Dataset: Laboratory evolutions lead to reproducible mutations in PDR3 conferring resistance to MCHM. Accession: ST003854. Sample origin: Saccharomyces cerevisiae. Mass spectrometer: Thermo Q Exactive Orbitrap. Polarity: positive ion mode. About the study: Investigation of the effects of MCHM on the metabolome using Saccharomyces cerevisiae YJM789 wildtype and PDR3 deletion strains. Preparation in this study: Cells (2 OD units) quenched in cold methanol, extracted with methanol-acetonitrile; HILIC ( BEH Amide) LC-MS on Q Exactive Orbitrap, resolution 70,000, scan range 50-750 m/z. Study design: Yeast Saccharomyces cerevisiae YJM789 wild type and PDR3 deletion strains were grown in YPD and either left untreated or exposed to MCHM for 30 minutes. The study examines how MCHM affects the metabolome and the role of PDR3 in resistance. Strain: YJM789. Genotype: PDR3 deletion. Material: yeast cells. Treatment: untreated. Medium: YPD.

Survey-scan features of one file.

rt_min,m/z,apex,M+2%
2.63,411.235,1.2e6,-
2.63,249.145,1.1e6,-
2.63,253.117,8.8e5,-
2.63,188.176,7.5e5,-
2.63,416.196,6.1e5,-
2.63,236.648,5.9e5,-
2.63,249.619,5.9e5,-
2.63,459.600,5.5e5,-
2.63,724.410,5.5e5,-
2.63,176.105,5.1e5,-
2.63,404.189,4.6e5,-
2.63,472.288,4.0e5,-
2.63,136.076,3.2e5,-
2.63,600.269,3.0e5,-
2.63,375.236,2.9e5,-
2.63,497.283,2.9e5,-
2.64,343.186,9.9e5,-
2.64,242.562,9.5e5,-
2.64,335.643,4.7e5,-
2.64,397.220,4.6e5,-
2.64,178.071,3.5e5,-
2.64,243.027,3.2e5,-
2.64,172.619,2.9e5,-
2.64,272.161,2.6e5,-
2.64,269.137,2.4e5,-
2.64,124.040,2.1e5,-
2.64,130.159,1.9e5,-
2.64,256.176,1.8e5,-
2.66,292.625,1.8e6,-
2.66,717.890,1.6e6,-
2.66,301.667,1.3e6,-
2.66,303.203,1.2e6,-
2.66,243.158,9.3e5,-
2.66,337.198,7.7e5,-
2.66,375.224,4.6e5,-
2.66,374.240,3.8e5,-
2.66,250.166,3.7e5,-
2.66,447.595,2.9e5,-
2.66,207.111,2.8e5,-
2.66,114.559,2.1e5,-
